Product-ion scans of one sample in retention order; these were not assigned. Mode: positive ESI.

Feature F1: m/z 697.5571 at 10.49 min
123.0802:102 139.1102:70 220.1770:72 261.1069:84 279.2668:104 337.2649:110 364.2556:75 388.2465:101 495.3973:74 562.4099:92 694.5186:81 694.5634:76 695.5436:199 697.5549:999

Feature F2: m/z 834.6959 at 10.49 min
133.0830:69 157.1157:82 309.2764:999 310.2763:148 337.1049:107 459.3667:67 549.4196:83 634.5764:83 635.5702:125 652.5969:79 653.5845:74 831.6110:67 832.5735:78 834.7013:163

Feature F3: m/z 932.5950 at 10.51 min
393.0107:116 395.0232:787 411.0175:104 413.0323:999 414.0360:180 469.0987:642 525.1566:790 526.1696:189 581.2166:205 655.2944:211 656.3005:107 711.3497:139 712.3498:117 841.4914:177

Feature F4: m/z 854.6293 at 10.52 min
117.0850:127 157.1174:235 163.1126:124 186.1204:193 203.1217:155 204.1553:124 215.1554:131 233.1724:259 316.2102:122 349.2518:142 850.7042:151 851.6735:138 852.7051:163 854.6288:999

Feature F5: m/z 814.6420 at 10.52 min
175.1185:182 245.1237:197 261.2236:389 278.2448:238 398.3676:228 634.5750:999 635.5799:530 652.5775:838 765.5805:179 811.5675:329 811.6027:329 812.6264:303 812.6863:183 814.6459:894

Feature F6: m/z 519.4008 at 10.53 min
100.1058:47 111.0749:47 149.1263:45 151.1081:42 163.1081:42 217.1157:63 223.1113:46 233.1113:176 234.1144:87 235.1281:999 236.1360:180 274.1499:67 517.3961:57 519.3950:226

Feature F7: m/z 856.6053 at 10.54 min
97.0627:179 99.0759:244 117.0866:264 157.1179:385 175.1290:620 197.1123:202 200.1179:166 215.1481:220 233.1731:745 349.2608:212 533.3261:232 853.6360:286 854.6307:999 856.5999:473

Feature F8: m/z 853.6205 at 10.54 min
87.0425:450 115.0722:552 117.0877:639 157.1170:486 186.1199:439 233.1745:809 291.2169:484 316.2078:568 349.2584:648 407.2954:405 465.3309:439 528.3753:454 621.4196:441 853.6307:999

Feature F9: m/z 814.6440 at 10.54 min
205.1908:157 243.1992:183 356.3499:186 365.1234:309 503.3733:247 634.5731:763 635.5793:201 652.5916:625 653.5885:264 749.5965:152 811.5995:224 811.6394:245 812.5809:301 814.6367:999

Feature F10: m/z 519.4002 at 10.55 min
180.9898:40 205.1166:102 207.2041:41 233.1097:80 234.1126:44 235.1283:999 236.1396:58 252.0467:49 255.2262:63 365.1310:57 383.1101:44 383.1664:49 517.3822:116 519.3990:202

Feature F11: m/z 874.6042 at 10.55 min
117.0878:554 186.1221:219 215.1407:201 233.1700:296 244.1631:186 273.1842:427 505.3365:274 561.4069:317 563.3652:243 679.4637:218 871.1175:630 871.6158:413 872.1409:328 874.6069:999

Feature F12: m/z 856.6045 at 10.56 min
175.1296:521 200.1165:292 203.1231:237 233.1694:352 261.1643:208 291.2138:251 533.3348:155 583.4173:154 621.4167:169 679.4560:158 852.7034:227 853.5869:199 854.6276:999 856.5999:830

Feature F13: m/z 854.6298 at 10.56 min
87.0382:189 115.0717:142 163.0953:156 175.1306:421 200.1199:154 203.1273:190 233.1716:396 283.2586:194 505.3332:315 621.4266:161 679.4488:230 851.6094:143 852.6231:131 854.6325:999

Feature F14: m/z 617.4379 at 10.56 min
118.9689:109 149.1021:74 207.1291:101 221.1091:78 249.1594:82 261.1106:76 318.1812:75 321.1568:88 333.1662:218 335.1816:81 415.3161:102 615.4246:121 615.4606:108 617.4371:999

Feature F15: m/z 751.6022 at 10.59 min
305.2775:95 309.2766:158 310.2817:217 311.2938:415 338.0981:100 361.2682:133 365.1435:89 390.2643:89 411.3570:109 617.3812:101 748.5465:148 749.5262:326 749.6074:102 751.6040:999

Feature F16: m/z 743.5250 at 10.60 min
175.1305:230 233.1685:583 309.2754:999 337.1078:162 371.2482:165 389.2431:141 407.2885:164 505.3239:144 506.3387:150 679.4604:262 737.5063:258 738.5009:197 741.4894:207 741.5906:914

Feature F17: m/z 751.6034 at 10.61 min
199.1195:87 309.2724:183 310.2772:147 311.2932:133 312.2922:144 337.1017:91 391.2630:93 611.5561:136 613.4808:101 615.4914:107 748.5378:88 748.5866:110 749.5303:312 751.6028:999

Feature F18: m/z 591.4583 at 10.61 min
105.0609:79 149.0963:70 199.1299:75 227.1945:118 264.2579:70 305.1688:135 306.1823:80 307.1856:999 308.1882:174 319.1833:260 377.2189:72 588.5496:127 589.4361:243 591.4658:312

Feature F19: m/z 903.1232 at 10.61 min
99.0750:251 117.0875:282 157.1215:241 175.1321:196 215.1445:273 233.1748:177 273.1867:208 302.2032:157 561.4162:185 737.5098:196 899.6357:187 900.1426:381 900.6550:592 903.1251:999

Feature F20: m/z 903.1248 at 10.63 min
157.1174:352 186.1192:313 215.1413:361 505.3382:258 679.4594:291 737.4968:242 795.5422:225 899.6422:192 899.6901:216 900.1407:477 900.6501:847 901.1464:467 901.6206:189 903.1248:999

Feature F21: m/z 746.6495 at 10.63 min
133.0828:71 309.2752:999 310.2802:185 311.2934:278 337.0968:92 447.2878:118 467.8074:69 496.8248:107 554.3758:91 727.9998:73 737.4987:66 743.5088:69 744.4941:106 744.8484:119

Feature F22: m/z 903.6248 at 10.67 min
117.0874:251 175.1298:443 186.1200:286 215.1428:356 244.1608:239 273.1847:328 302.2037:314 447.2887:345 621.4153:330 900.1414:732 900.6447:638 901.1491:703 901.6352:446 903.6190:999

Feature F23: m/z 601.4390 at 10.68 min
251.2174:70 283.2720:98 315.1539:129 317.1712:999 318.1726:254 319.1858:501 320.1933:85 337.1186:72 343.1840:130 365.1313:265 398.3812:92 598.4709:124 599.4225:251 601.4365:530

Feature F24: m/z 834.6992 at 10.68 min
175.1280:150 177.0804:83 234.1734:76 309.2754:999 310.2852:164 311.2867:133 398.2833:82 517.4029:131 525.3449:81 549.4304:74 768.5025:84 830.6110:83 831.5976:129 834.6994:310

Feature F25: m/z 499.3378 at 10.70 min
107.0806:61 135.1127:87 156.1056:81 158.9622:206 215.1022:117 217.1193:143 243.1369:129 299.2850:82 443.3120:65 496.3953:102 497.3551:75 497.4153:80 497.4527:81 499.3338:999

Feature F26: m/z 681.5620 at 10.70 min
199.1653:17 283.2640:44 284.2646:21 337.1036:417 338.1090:63 365.1346:999 366.1386:193 367.1387:32 401.2224:25 615.5020:24 678.4652:23 679.4845:18 679.5286:25 681.5619:444

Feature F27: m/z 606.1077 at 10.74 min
115.0696:289 117.0869:999 157.1193:324 175.1298:783 233.1709:768 317.1700:289 365.1342:302 380.2452:432 389.2513:600 447.2918:324 503.3160:348 505.3373:544 563.3712:600 603.4554:408

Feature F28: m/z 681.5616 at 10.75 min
119.0815:20 205.1197:24 209.1145:19 261.1021:21 283.2605:55 337.1032:539 338.1050:121 365.1346:999 366.1378:269 367.1386:62 401.2332:42 678.5449:28 679.5320:52 681.5618:490

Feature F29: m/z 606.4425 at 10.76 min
117.0868:492 175.1291:303 186.1196:465 233.1699:357 291.2123:332 331.2052:304 389.2485:518 447.2910:999 448.2959:337 505.3326:736 561.3614:285 563.3787:825 564.3732:270 603.4410:387

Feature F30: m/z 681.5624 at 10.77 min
199.1686:16 243.0961:16 284.2656:18 337.1032:497 338.1118:78 339.1057:23 365.1345:999 366.1371:296 367.1424:15 401.2365:38 678.4789:20 679.5257:21 679.5734:14 681.5609:423

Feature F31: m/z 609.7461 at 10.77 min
115.0715:277 117.0868:235 215.1448:170 233.1727:375 313.1987:178 389.2486:251 447.2887:443 448.2926:244 467.3157:141 496.3235:150 496.8218:150 505.3333:429 563.3784:411 609.7473:999

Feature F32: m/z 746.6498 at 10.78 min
250.2522:75 262.2516:411 263.2527:223 309.2787:999 310.2778:282 311.2903:122 337.0992:75 438.2792:106 467.8090:80 525.3428:81 544.5111:90 545.5112:137 563.3731:88 744.8429:245

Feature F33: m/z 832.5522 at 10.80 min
133.0923:67 201.1560:85 268.1707:69 309.2767:626 517.3733:91 527.4244:78 634.5690:71 764.5634:999 764.6326:75 765.5653:469 766.5679:81 829.6055:82 830.5858:120 830.6320:162

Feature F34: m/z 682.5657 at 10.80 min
337.1029:421 338.1046:178 355.0709:27 365.1343:999 366.1370:396 367.1353:84 383.2155:30 399.2129:55 401.2278:59 445.2950:29 645.4622:34 679.5423:53 680.5460:26 682.5671:301

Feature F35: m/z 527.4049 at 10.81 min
123.0361:58 171.9885:50 173.0924:50 175.1466:46 177.0879:40 186.8782:43 243.1323:999 244.1408:106 245.1453:97 273.1407:67 341.1979:45 525.2872:55 525.3757:59 527.4059:730

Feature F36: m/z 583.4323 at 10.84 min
144.0963:84 171.1171:89 243.2062:79 267.1494:125 297.1433:74 299.1581:999 300.1637:146 303.1894:79 327.1908:135 327.2179:79 517.3199:71 580.4977:80 581.4303:88 583.4296:835

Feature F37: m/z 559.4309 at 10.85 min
93.0607:29 184.8941:24 261.1405:49 273.1384:36 275.1587:999 276.1641:261 277.1382:33 301.1811:31 303.1896:60 337.1029:30 412.3707:25 515.3664:25 557.4195:57 559.4308:227

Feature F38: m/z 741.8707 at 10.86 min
117.0869:753 157.1176:515 175.1297:884 233.1723:978 262.2499:603 291.2140:436 389.2515:556 447.2916:699 544.5052:821 562.5209:999 563.3785:480 621.4171:432 724.5704:909 737.5000:409

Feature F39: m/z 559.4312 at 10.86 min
105.0659:30 120.9825:28 157.0998:58 158.9601:24 165.0850:24 173.1283:26 261.1440:68 273.1431:54 275.1580:999 276.1648:167 277.1658:26 303.1923:81 557.4152:59 559.4323:152

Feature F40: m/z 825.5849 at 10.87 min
133.0865:133 279.2281:78 283.2592:138 322.2827:70 365.1356:94 513.3555:72 545.3234:86 764.6004:91 765.5807:76 807.5798:69 822.6577:93 823.5856:238 823.6622:145 825.5819:999

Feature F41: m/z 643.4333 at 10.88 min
95.0779:64 181.0468:55 227.1228:73 233.0726:253 251.2012:73 333.1720:79 337.1047:75 338.1050:55 361.2259:65 385.2346:77 389.2300:70 411.3608:71 641.4673:120 643.4277:999

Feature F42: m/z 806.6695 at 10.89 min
177.1079:113 195.1281:117 271.2656:97 283.2599:389 307.2596:999 308.2590:120 323.2543:370 324.2597:144 351.2947:109 523.2942:89 802.8666:124 803.2164:312 803.5560:202 806.6710:170

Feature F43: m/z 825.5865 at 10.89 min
199.1292:101 241.1978:114 283.2592:135 298.2765:126 307.2573:109 334.1683:150 365.1327:111 526.1495:126 545.3480:116 764.5689:264 765.5786:210 823.5720:515 823.6914:252 825.5851:999

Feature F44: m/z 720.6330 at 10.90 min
117.0858:31 133.0818:20 163.1036:19 283.2601:999 284.2649:195 285.2657:20 291.2027:25 307.2586:133 308.2643:57 397.3816:17 679.4715:19 718.5092:16 718.5884:16 720.6401:16

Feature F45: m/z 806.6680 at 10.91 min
195.1264:101 283.2628:129 284.2615:146 307.2621:999 308.2602:292 309.2697:245 323.2537:314 327.1983:138 337.1034:94 802.6001:119 803.2218:238 803.5561:276 804.5753:166 806.6580:208

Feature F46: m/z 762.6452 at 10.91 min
133.0834:37 177.1126:62 179.1745:34 183.0993:34 283.2602:999 284.2643:167 285.2741:39 307.2602:343 308.2603:53 309.2747:39 323.2584:64 337.0991:90 445.2340:40 760.5400:58

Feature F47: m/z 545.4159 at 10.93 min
113.0569:49 199.1646:60 233.1111:999 234.1118:139 235.1237:73 251.1162:44 261.1440:248 262.1506:44 263.1645:159 309.2856:42 337.0992:118 413.3590:42 447.3350:47 545.4119:566

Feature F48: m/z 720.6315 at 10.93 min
133.0832:27 177.1096:25 239.2306:35 283.2599:999 284.2653:168 307.2606:212 308.2632:82 327.2871:38 521.4012:36 679.4774:25 717.4962:26 718.5303:33 718.5793:33 720.6309:39

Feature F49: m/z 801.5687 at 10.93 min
99.0728:498 117.0880:999 157.1200:410 233.1711:826 264.1711:419 291.2147:402 338.1059:411 389.2663:439 409.2639:437 483.3703:426 525.3448:432 563.3663:439 798.6261:437 799.5364:584

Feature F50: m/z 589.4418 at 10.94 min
105.0656:42 147.1143:72 160.0842:44 279.1486:49 303.1559:94 303.1926:57 304.1582:53 305.1684:999 306.1732:175 333.2030:113 348.2633:42 587.4252:121 587.5425:103 589.4393:406

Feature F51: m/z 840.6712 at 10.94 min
175.1352:89 177.1055:81 227.1968:999 228.2009:163 233.1760:76 271.2592:91 291.2096:105 365.1333:110 505.3446:98 527.4066:99 622.4230:70 664.6182:87 795.5419:101 840.6710:270

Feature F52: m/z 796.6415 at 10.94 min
117.0863:220 175.1302:245 227.1991:999 228.2005:280 233.1698:192 291.2129:137 337.1034:572 447.2941:126 483.3773:417 484.3851:125 505.3312:117 679.4619:129 737.5006:119 796.6351:496

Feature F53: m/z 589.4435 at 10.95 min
135.0808:41 179.1878:42 217.1180:35 277.1407:41 301.1931:43 303.1639:37 305.1698:999 306.1736:267 307.1768:36 319.1863:89 333.2067:45 587.4305:141 587.5571:54 589.4427:317

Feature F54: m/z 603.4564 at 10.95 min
150.1308:62 227.1974:74 259.1623:47 297.2773:47 307.1873:50 317.1716:477 318.1701:123 319.1874:999 320.1900:231 365.1359:149 366.1365:40 601.4417:93 601.4772:163 603.4573:220

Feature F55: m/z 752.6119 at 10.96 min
115.0774:73 221.1694:59 227.1976:999 228.2016:121 310.2845:59 311.2934:128 442.2450:58 464.3495:55 469.3122:56 749.4976:106 749.6013:105 750.5170:105 750.6282:96 752.6072:796

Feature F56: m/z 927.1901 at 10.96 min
115.0725:360 117.0866:999 157.1196:650 159.1350:404 175.1302:393 186.1207:567 233.1725:562 273.1899:463 291.2152:338 302.2073:479 331.2226:311 349.2543:334 407.3109:309 483.3566:376

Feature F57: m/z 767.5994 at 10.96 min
147.1143:55 157.0946:59 177.1107:93 184.0701:78 239.1489:54 283.2588:999 284.2635:591 309.2675:85 382.1637:57 609.4436:79 764.5678:847 765.5686:565 765.6520:252 767.6049:693

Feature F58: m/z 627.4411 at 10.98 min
117.0861:679 175.1266:337 185.1123:308 215.1586:363 233.1698:542 291.2147:356 389.2486:999 409.2650:318 445.2755:559 505.3282:684 563.3713:443 621.4185:580 625.4821:430 627.4482:443

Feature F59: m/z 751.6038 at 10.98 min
117.0856:65 133.0814:53 227.1971:448 228.1998:40 228.2389:42 309.2776:111 310.2762:76 311.2958:56 312.2936:42 748.5215:102 748.5863:64 749.5182:57 749.5740:106 751.6055:999

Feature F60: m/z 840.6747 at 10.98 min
117.0870:85 157.1167:73 227.1984:999 228.2002:102 233.1750:122 271.2290:82 283.2590:69 448.2910:81 467.3036:68 505.3396:87 795.5443:68 796.5583:65 838.6682:71 840.6815:271

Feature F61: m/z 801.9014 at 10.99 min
115.0726:527 117.0877:895 157.1176:692 175.1282:712 233.1729:999 244.1614:531 273.1957:472 505.3348:625 679.4590:631 737.4960:549 795.5395:473 798.6446:501 799.5497:679 799.6021:504

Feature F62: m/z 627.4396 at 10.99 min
117.0863:720 175.1304:999 233.1710:416 291.2165:314 342.2196:199 389.2489:769 445.2733:228 447.2896:654 467.3156:201 505.3323:464 563.3744:405 621.4270:324 625.4381:199 625.4871:235

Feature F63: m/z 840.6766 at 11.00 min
108.0797:68 175.1269:111 227.1977:999 228.2030:226 233.1722:118 367.2744:55 389.2499:89 409.2547:56 438.7914:54 467.3039:75 505.3426:58 838.5864:70 838.6248:114 840.6728:285

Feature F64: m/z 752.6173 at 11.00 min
119.0803:92 134.1000:71 167.1034:81 175.1317:75 195.1301:77 227.1959:884 228.2006:100 283.2606:92 311.2861:132 491.3754:72 749.5717:105 749.6169:87 750.5637:112 752.6133:999

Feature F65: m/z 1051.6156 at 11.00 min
169.1166:61 226.9492:52 399.2335:70 453.0276:58 527.1165:63 538.1531:65 640.2249:100 641.2254:52 643.4657:53 655.4949:57 753.3569:65 770.3599:54 1049.5959:464 1051.6115:999

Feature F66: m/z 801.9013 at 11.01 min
115.0709:491 117.0856:541 157.1162:320 175.1322:640 215.1407:435 233.1705:999 487.3712:308 621.4102:458 679.4567:369 737.5052:616 798.5665:339 798.6637:325 799.5580:382 799.6605:357

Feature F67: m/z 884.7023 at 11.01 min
133.0824:129 226.9431:139 227.1983:999 228.2006:165 259.2123:94 283.2661:113 365.2020:100 492.6518:93 545.4025:94 702.5393:98 749.5481:102 881.6724:170 882.6876:168 884.7018:526

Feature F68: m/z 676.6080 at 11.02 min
95.0836:21 195.1223:24 243.0985:24 283.2603:918 284.2657:129 307.2631:147 308.2754:23 309.2705:20 337.1042:376 338.1048:64 365.1346:999 366.1352:126 673.4833:33 676.6074:25

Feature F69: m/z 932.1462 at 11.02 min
157.1190:138 175.1290:181 186.1199:159 244.1648:187 302.2097:139 447.2934:153 563.3736:145 621.4161:148 679.4587:243 737.5037:176 929.1684:484 929.6688:755 930.1703:426 932.1455:999

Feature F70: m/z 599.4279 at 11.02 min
119.0815:66 151.1093:203 158.9592:92 169.0978:95 201.0818:74 317.1693:182 319.1854:999 365.1439:88 411.3578:173 443.3464:920 444.3516:363 445.3536:98 485.3628:164 599.4224:112

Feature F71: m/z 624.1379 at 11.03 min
115.0690:442 117.0864:700 175.1315:375 233.1712:837 291.2108:384 313.1924:306 389.2474:392 409.2632:261 447.2845:612 503.3151:266 505.3327:999 563.3777:474 621.4189:591 622.4319:313

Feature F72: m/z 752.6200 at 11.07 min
133.0807:45 227.1960:999 227.2492:39 228.1991:151 229.1955:37 271.2243:50 283.1700:37 311.2917:103 312.2881:77 322.2679:37 386.2767:36 471.3272:44 547.4338:44 749.5518:51

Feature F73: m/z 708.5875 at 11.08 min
139.1419:28 184.0700:28 227.1966:432 228.1991:32 311.2928:56 312.2922:52 337.1073:55 365.1337:999 366.1383:158 367.1444:48 451.2841:39 496.3200:31 705.6398:27 708.5771:280

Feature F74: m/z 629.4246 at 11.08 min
117.0864:352 175.1277:337 233.1741:323 283.2590:999 307.2576:298 389.2525:632 447.2917:518 467.3050:240 496.3275:243 505.3313:638 563.3811:432 621.4208:432 627.4699:213 629.4283:643

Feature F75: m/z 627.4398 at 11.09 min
115.0714:385 117.0874:877 175.1303:889 233.1727:705 291.2173:336 389.2476:532 438.2903:336 447.2897:999 448.2954:357 505.3321:766 563.3760:588 621.4127:855 622.4235:444 624.4600:410

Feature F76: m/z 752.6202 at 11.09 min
117.0868:33 159.1044:25 206.1031:26 227.1975:999 228.1993:187 266.2794:31 311.2898:47 317.1696:29 359.2715:38 467.2604:25 470.2473:31 749.5122:44 749.5936:41 752.6118:260

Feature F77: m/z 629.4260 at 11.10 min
117.0883:270 175.1313:350 283.2631:999 307.2584:284 313.1961:272 389.2481:558 409.2646:473 438.2803:283 447.2904:329 496.3316:317 505.3324:509 563.3748:503 621.4132:368 629.4241:920

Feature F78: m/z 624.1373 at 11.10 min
115.0711:358 117.0857:579 175.1299:586 211.0914:322 233.1724:717 291.2144:302 331.2073:249 389.2503:350 447.2932:999 448.2986:319 505.3353:639 563.3777:580 621.4187:944 622.4204:361

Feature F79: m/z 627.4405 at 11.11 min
115.0731:256 117.0869:662 157.1210:288 175.1299:484 233.1705:494 371.2408:310 389.2514:641 390.2475:259 409.2676:258 447.2931:999 505.3344:743 506.3460:254 563.3810:610 621.4196:854

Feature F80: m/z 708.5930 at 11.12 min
184.0704:49 227.1976:804 228.2027:119 229.2175:30 311.2911:67 312.2950:41 337.0993:37 365.1326:999 366.1370:259 367.1365:79 453.2868:49 692.6529:30 705.5184:45 706.5312:36

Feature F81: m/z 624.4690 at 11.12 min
117.0883:463 157.1190:336 175.1281:999 186.1221:313 233.1709:712 291.2133:440 389.2480:619 447.2903:874 505.3305:727 506.3310:247 563.3713:627 564.3749:284 621.4159:524 624.4675:332

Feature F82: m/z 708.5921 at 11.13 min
162.0979:19 184.0748:21 227.1976:651 228.2002:117 309.2765:28 337.0984:23 365.0876:27 365.1337:999 366.1375:239 367.1455:20 453.2901:32 455.3223:20 706.5222:26 708.5842:304

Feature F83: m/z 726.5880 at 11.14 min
96.0861:67 262.2504:999 263.2514:117 280.2610:121 333.1947:66 337.1056:94 337.2699:78 395.3795:68 430.2668:67 546.5295:213 593.4566:95 723.5676:530 724.5681:413 726.5914:938

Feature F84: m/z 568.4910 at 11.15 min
112.1077:85 123.1129:107 137.0971:82 139.0738:90 142.0746:87 151.0692:198 158.9651:119 179.1439:81 221.1645:87 249.2129:78 310.3073:78 312.1952:93 411.3134:80 411.3615:999

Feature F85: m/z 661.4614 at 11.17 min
90.9740:94 107.0821:109 207.0658:112 225.0760:365 227.1973:968 251.1276:105 309.2779:999 310.2807:309 311.2914:184 403.2429:245 593.4511:176 658.4821:149 659.4724:558 661.4623:915

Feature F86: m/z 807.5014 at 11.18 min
158.9629:30 226.9525:16 269.1330:12 323.2513:12 337.1038:340 338.1039:62 381.2599:60 382.2634:19 493.3845:999 494.3885:295 495.3892:43 803.5581:16 804.5917:15 805.6003:14

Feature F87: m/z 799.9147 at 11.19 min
117.0875:799 157.1181:517 175.1309:862 215.1413:449 227.1994:877 233.1710:459 291.2148:439 302.2083:404 447.3015:402 505.3348:369 795.5365:370 796.6522:999 797.5599:394 797.6469:595

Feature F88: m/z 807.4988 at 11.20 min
158.9603:11 226.9503:21 283.2603:13 337.1022:322 338.1059:71 381.2589:71 382.2632:23 493.3832:999 494.3867:316 495.3893:44 803.2089:13 803.5520:11 803.8771:11 804.5938:14

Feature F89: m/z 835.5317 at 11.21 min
117.0850:39 157.1198:45 226.9459:31 244.1615:28 309.2771:48 365.1346:603 366.1379:99 367.1373:25 493.3842:999 494.3899:234 495.3878:54 563.3729:34 832.6704:31 833.7043:26

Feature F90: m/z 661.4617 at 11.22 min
133.0814:69 195.1194:60 225.0724:70 227.1961:999 309.2766:433 310.2743:85 311.2902:175 347.2191:62 377.3264:109 549.3252:67 602.4659:75 658.5085:125 659.4639:519 661.4645:353

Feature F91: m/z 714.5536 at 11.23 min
119.0789:61 151.0937:59 227.1974:124 228.1953:80 259.1270:71 282.2703:61 307.2592:126 323.2525:301 427.2437:65 645.4606:68 711.5171:112 711.5960:74 712.5223:120 714.5568:999

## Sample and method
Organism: Homo sapiens
Acquired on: maXis
Study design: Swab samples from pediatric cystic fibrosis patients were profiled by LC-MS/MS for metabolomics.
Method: maXis LC-MS/MS
Clinical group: pediatric cystic fibrosis
Study: Pediatric CF samples
Tags: Cystic fibrosis, pediatric
